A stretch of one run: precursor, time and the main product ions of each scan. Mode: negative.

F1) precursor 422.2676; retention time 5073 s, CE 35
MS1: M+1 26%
195.9657[100];225.2286[8]
140.0109[5];379.4257[4]
386.1658[3]

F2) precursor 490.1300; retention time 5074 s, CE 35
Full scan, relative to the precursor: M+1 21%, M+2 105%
454.2120[100]

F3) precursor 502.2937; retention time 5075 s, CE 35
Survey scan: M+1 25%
305.2289[100]

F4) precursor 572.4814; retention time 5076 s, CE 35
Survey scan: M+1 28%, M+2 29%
534.2676[100];536.3069[71]
497.2454[27];525.8405[25]
537.3506[21];554.3207[18]
528.4885[17];419.2048[16]
440.0848[11];520.0546[11]
498.1709[9];312.0242[9]
370.2487[9];400.0822[9]
444.3641[8];522.5956[8]
453.3619[8];502.5914[8]
358.0800[7];535.0892[7]
269.1009[7];555.7703[7]
304.1902[6];206.9038[6]
422.4554[6];201.0846[5]
246.2438[5];542.4345[5]

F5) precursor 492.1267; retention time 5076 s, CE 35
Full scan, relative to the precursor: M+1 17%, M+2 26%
456.3189[100];454.2628[43]
455.1909[12]

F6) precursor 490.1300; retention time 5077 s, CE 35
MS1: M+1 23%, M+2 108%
454.2035[100]

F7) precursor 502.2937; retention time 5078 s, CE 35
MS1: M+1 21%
305.2774[100]

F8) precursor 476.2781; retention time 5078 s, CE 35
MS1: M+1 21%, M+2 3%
279.2260[100]

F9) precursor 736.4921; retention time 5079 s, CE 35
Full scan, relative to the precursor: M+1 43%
329.3087[100];277.3036[44]
424.2202[24];303.1953[20]
227.1459[18];718.3081[13]
700.2471[12];275.3039[10]
478.5536[9];285.2108[7]
659.6860[7];679.1871[5]
371.4366[4];601.8018[3]
476.2394[3];438.3581[3]

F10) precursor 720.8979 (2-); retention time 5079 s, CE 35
581.2400[100];290.1514[58]
1151.6655[48];860.5267[41]
1152.6387[26];582.2686[19]
861.5981[18];712.0794[12]
862.5469[11];536.5528[7]
1153.2581[6];1153.9031[5]
680.3215[5];653.1899[5]
282.5977[5];563.3405[5]
699.2208[4];291.2546[4]
743.2390[3];686.5453[3]
698.3342[3]

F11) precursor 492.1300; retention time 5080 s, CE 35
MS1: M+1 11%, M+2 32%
456.1789[100];454.1852[41]
455.2017[22];457.0685[5]
445.8754[4];473.4136[3]

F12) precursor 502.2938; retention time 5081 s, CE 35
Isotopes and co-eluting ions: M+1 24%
305.2983[100]

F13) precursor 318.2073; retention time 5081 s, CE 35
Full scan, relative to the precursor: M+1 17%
164.0672[100];146.8960[15]
170.1572[7];182.0651[5]

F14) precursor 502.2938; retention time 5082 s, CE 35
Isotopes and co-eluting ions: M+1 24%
306.2935[100];305.2912[91]
468.2118[7]

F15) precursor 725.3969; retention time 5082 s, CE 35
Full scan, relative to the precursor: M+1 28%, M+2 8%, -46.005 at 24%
679.2911[100];397.2003[19]
706.5943[9];415.1521[7]
688.4214[6];313.0723[3]

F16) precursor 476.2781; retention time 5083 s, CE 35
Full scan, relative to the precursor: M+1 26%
279.3229[100]

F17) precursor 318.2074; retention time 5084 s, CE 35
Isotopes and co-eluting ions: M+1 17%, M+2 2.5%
164.0059[100];147.0412[17]
182.1974[7];170.1451[4]

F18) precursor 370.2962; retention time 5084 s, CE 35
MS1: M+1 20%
326.3432[100];116.0040[96]
351.7165[23];352.3590[20]
353.4382[5]

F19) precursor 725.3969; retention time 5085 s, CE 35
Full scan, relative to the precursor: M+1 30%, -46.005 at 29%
679.3526[100];678.7485[10]
689.4020[7];706.4393[6]
707.3420[4];480.3439[4]
267.1962[3];397.1246[3]

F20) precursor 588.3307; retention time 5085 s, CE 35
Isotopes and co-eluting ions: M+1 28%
528.3126[100]

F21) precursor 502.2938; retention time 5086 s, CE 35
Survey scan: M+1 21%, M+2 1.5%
306.3479[100];305.2912[80]
468.2499[9];214.0024[5]

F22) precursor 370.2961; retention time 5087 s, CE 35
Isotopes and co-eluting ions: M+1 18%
115.9291[100];326.2733[47]
352.3507[19];351.3895[11]
169.1563[6];334.1648[4]
212.1929[4]

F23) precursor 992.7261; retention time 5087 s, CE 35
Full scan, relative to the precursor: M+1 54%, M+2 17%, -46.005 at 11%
946.0657[100];951.1084[28]
907.3013[23];765.6404[22]
556.2555[21];664.3602[15]
924.8267[10];689.6024[10]
600.2588[9];844.0201[9]
688.8717[8];866.2628[8]
904.6991[8];974.3325[7]
468.7163[6];421.3386[6]
956.5947[6];518.8831[5]
901.8025[4]

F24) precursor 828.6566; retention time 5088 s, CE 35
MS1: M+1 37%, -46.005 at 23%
782.6268[100];792.4224[17]
760.7394[10];810.2973[9]
744.3460[8];282.2233[8]
569.2784[6];602.7581[6]
756.6521[6];602.0344[5]
325.2174[4]

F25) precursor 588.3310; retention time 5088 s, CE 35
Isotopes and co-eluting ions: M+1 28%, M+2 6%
528.3274[100]

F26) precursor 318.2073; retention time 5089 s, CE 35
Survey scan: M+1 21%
164.0713[100];146.9361[14]
182.1593[4];170.1723[4]
300.3204[4]

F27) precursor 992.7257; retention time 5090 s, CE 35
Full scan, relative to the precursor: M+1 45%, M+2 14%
946.6123[100];659.9225[42]
873.6295[42];963.0189[41]
974.2014[24];623.5590[19]
902.6727[18];804.2520[14]
636.6841[10];894.6906[10]
882.4397[8];635.2487[8]
888.4364[6]

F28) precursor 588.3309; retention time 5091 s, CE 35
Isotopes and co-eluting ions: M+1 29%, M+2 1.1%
528.3369[100];570.0121[3]

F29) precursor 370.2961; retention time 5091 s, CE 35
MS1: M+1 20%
116.0322[100];352.2651[22]
324.3441[22];353.2003[14]
325.8007[12];308.2206[7]
334.0917[4];170.0774[3]

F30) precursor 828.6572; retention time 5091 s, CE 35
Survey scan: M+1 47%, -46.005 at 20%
782.5709[100];792.4725[8]
453.6923[8];705.6041[8]
303.3587[6];599.4380[5]
615.2205[4];498.5112[3]
480.6985[3]

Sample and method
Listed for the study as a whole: food metagenome, blank sample
Mass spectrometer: LTQ-FT (Thermo Fisher Scientific)
Sample: organism: food metagenome; food: Cheese (Parmesan)
Project: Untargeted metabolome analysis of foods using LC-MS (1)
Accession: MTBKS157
